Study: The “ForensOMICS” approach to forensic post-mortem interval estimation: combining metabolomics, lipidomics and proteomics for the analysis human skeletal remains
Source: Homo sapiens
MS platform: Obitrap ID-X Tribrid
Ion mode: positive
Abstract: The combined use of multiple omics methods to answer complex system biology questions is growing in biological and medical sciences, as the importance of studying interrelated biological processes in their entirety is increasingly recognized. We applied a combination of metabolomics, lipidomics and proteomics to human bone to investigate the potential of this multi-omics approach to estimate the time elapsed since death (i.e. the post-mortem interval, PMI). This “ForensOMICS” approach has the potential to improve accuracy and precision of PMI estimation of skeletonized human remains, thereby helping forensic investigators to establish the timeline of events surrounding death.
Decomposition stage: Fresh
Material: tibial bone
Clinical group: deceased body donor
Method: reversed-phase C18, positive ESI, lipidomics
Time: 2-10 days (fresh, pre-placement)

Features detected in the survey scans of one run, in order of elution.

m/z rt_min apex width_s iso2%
491.8760 7.31 4.4e5 8 -
539.3839 7.31 4.3e5 6 -
836.2174 7.31 3.9e5 7 -
488.3592 7.31 3.8e5 10 -
641.7770 7.31 3.1e5 6 -
798.6439 7.32 1.1e6 24 -
510.4364 7.32 7.2e5 13 -
536.5036 7.32 6.2e5 5 -
1025.8400 7.32 4.5e5 20 -
554.4623 7.32 3.7e5 13 -
541.4144 7.32 3.2e5 47 -
770.6057 7.34 8.6e5 5 -
967.7177 7.35 1.5e6 15 -
654.5301 7.35 4.4e5 4 -
926.7159 7.35 3.1e5 23 -
612.5191 7.36 7.2e5 4 -
799.6476 7.36 5.9e5 19 -
824.6967 7.36 3.5e5 6 -
480.3898 7.36 3.4e5 30 -
522.5971 7.37 9.3e5 5 -
981.6813 7.37 3.9e5 12 -
598.0857 7.37 4.0e5 14 -
790.5557 7.38 5.2e5 6 -
734.4899 7.38 4.6e5 4 -
965.7049 7.39 1.9e6 14 -
782.5664 7.43 7.8e5 6 26
1027.7760 7.43 6.2e5 9 -
774.2524 7.43 4.4e5 5 57
568.7345 7.43 3.9e5 25 -
998.7898 7.43 3.1e5 19 -
385.2807 7.44 3.1e5 4 -
810.6000 7.45 1.6e6 5 -
923.6921 7.45 6.5e5 20 -
534.3871 7.45 3.5e5 17 -
1050.8525 7.46 9.8e5 16 -
951.7235 7.46 8.9e5 23 -
1022.8210 7.46 8.1e5 17 -
736.6083 7.46 4.3e5 6 -
1028.7784 7.46 4.2e5 10 -
996.8068 7.46 4.0e5 15 -
796.6657 7.46 3.6e5 10 -
607.7638 7.47 4.4e5 8 -
837.0892 7.47 3.7e5 17 -
700.5570 7.47 3.3e5 18 -
801.5837 7.48 3.1e5 5 -
784.6399 7.56 1.5e6 8 -
890.7065 7.56 6.7e5 18 -
1010.8201 7.56 3.2e5 18 -
949.7117 7.57 1.4e6 27 -
563.4667 7.57 5.7e5 5 -
840.6538 7.57 5.1e5 10 -
916.7220 7.57 1.2e6 16 -
608.5248 7.57 9.8e5 4 -
930.7723 7.57 7.4e5 17 -
812.6199 7.57 3.9e5 17 -
887.6086 7.57 3.9e5 12 -
795.6530 7.57 3.6e5 16 -
700.5704 7.57 3.1e5 3 -
1034.8566 7.60 5.3e5 17 -
1048.8315 7.60 4.1e5 10 -
583.0758 7.60 4.0e5 15 -
931.7773 7.60 3.6e5 16 -
727.5905 7.60 3.3e5 5 -
445.3679 7.61 3.4e5 4 -
1072.3070 7.63 8.7e5 6 -
794.6491 7.63 4.8e5 13 -
1073.3076 7.64 1.1e6 4 56
917.7254 7.64 7.2e5 17 -
1102.3362 7.64 5.2e5 4 -
902.7420 7.64 3.8e5 21 -
808.6280 7.65 5.7e5 18 -
850.6755 7.66 1.5e6 20 -
513.3870 7.66 9.8e5 45 -
364.3423 7.66 6.6e5 12 -
587.4640 7.66 6.2e5 6 -
547.4716 7.66 5.2e5 6 -
1100.3377 7.66 4.6e5 4 -
806.6128 7.66 4.5e5 6 -
408.3323 7.66 4.5e5 35 -
748.5732 7.66 4.4e5 15 -
549.0619 7.66 4.3e5 11 -
827.5987 7.66 4.3e5 17 -
470.3509 7.66 4.1e5 5 -
822.6816 7.66 3.8e5 12 -
423.3878 7.66 3.7e5 10 -
534.3872 7.66 3.6e5 21 -
837.0898 7.66 3.2e5 5 -
1002.7603 7.66 3.2e5 6 -
907.7010 7.68 3.2e5 39 -
957.7918 7.68 7.5e5 15 -
866.6697 7.68 5.0e5 14 -
581.5613 7.68 4.3e5 3 -
616.9592 7.68 4.2e5 6 -
651.4556 7.68 3.5e5 4 -
646.9702 7.68 3.4e5 6 -
582.5088 7.69 1.8e6 8 -
854.7056 7.70 3.9e5 17 -
658.5402 7.71 9.4e5 7 -
823.6476 7.71 6.1e5 23 -
1124.9753 7.71 4.6e5 4 -
911.7361 7.72 9.1e5 17 -
1040.8301 7.72 7.7e5 6 -
626.6188 7.72 6.3e5 7 -
994.8217 7.72 6.2e5 20 -
745.6217 7.72 4.3e5 6 -
1015.8100 7.72 3.5e5 6 -
1121.0880 7.74 9.4e5 4 -
726.5872 7.74 8.7e5 7 -
502.4985 7.74 8.3e5 4 -
830.6336 7.74 5.6e5 9 -
622.4713 7.74 4.9e5 5 -
915.6905 7.74 4.7e5 16 -
593.0881 7.74 3.7e5 16 -
858.6637 7.74 3.7e5 8 -
884.7154 7.74 3.3e5 23 -
566.4773 7.75 1.8e6 4 -
939.7667 7.75 1.7e6 16 -
726.5238 7.75 1.6e6 31 -
910.7327 7.75 1.6e6 13 -
835.5848 7.75 1.5e6 17 -
782.6492 7.75 1.3e6 8 -
822.6444 7.75 1.1e6 25 -
810.6803 7.75 1.0e6 9 -
928.7576 7.75 9.7e5 13 -
796.6283 7.75 8.9e5 16 -
754.6176 7.75 7.4e5 7 -
822.0714 7.75 7.4e5 6 -
1068.8627 7.75 7.1e5 4 -
902.1258 7.75 7.1e5 9 -
660.9859 7.75 6.2e5 9 -
947.6934 7.75 6.1e5 11 -
844.0844 7.75 5.9e5 19 -
854.6692 7.75 5.8e5 6 -
875.7117 7.75 5.7e5 17 -
684.5599 7.75 5.5e5 12 -
921.6835 7.75 5.2e5 22 -
1042.8442 7.75 5.1e5 12 -
611.6082 7.75 4.7e5 5 -
914.7068 7.75 4.7e5 5 -
968.8062 7.75 4.6e5 20 -
951.8030 7.75 4.4e5 13 -
820.6652 7.75 4.1e5 20 -
1041.8330 7.75 3.9e5 12 -
927.7285 7.75 3.9e5 12 -
438.3428 7.75 3.6e5 12 -
900.7282 7.75 3.6e5 13 -
984.7465 7.75 3.5e5 19 -
422.3482 7.75 3.5e5 23 -
799.6468 7.75 3.4e5 4 -
1053.8707 7.75 3.3e5 10 -
1006.8307 7.75 3.2e5 5 -
1009.8094 7.75 3.2e5 18 -
573.4873 7.76 9.6e5 8 -
582.5578 7.76 4.2e5 4 -
899.6939 7.76 4.0e5 27 -
880.6849 7.76 3.8e5 22 -
846.6795 7.76 3.5e5 11 -
838.6378 7.76 3.5e5 15 -
1150.9909 7.78 6.5e5 4 39
549.4513 7.78 3.8e5 4 -
613.4796 7.78 1.0e6 7 -
933.7154 7.78 5.6e5 16 -
977.8189 7.78 4.6e5 13 -
748.5778 7.78 4.0e5 7 -
869.7253 7.78 3.8e5 10 -
591.4975 7.78 3.2e5 4 -
724.6087 7.80 3.1e5 8 -
829.6783 7.81 8.3e5 7 -
718.5739 7.82 1.1e6 5 -
637.5590 7.82 4.9e5 7 -
954.7705 7.83 1.4e6 5 -
816.6395 7.83 8.2e5 47 -
834.6453 7.83 8.0e5 7 -
896.7511 7.83 5.6e5 10 -
881.6873 7.83 3.9e5 24 -
866.7058 7.83 3.7e5 10 -
1029.7911 7.83 3.3e5 5 -
922.7676 7.84 1.5e6 11 -
836.6968 7.84 1.4e6 5 -
546.5244 7.84 1.3e6 5 -
956.7875 7.84 1.2e6 15 -
780.6338 7.84 1.1e6 6 -
860.6644 7.84 1.1e6 19 -
808.6655 7.84 1.0e6 7 -
752.6023 7.84 1.0e6 10 -
826.6748 7.84 8.5e5 12 -
712.5080 7.84 8.4e5 21 -
976.8127 7.84 8.3e5 6 -
803.6627 7.84 7.0e5 5 -
832.6345 7.84 6.3e5 22 -
868.7214 7.84 6.1e5 11 -
771.6372 7.84 6.0e5 3 -
926.7436 7.84 5.8e5 7 -
1052.8677 7.84 5.8e5 6 -
864.6897 7.84 5.7e5 8 -
891.7080 7.84 5.5e5 5 -
893.2976 7.84 5.4e5 3 -
1008.8050 7.84 5.3e5 15 -
996.7713 7.84 5.1e5 12 -
892.2965 7.84 5.0e5 3 -
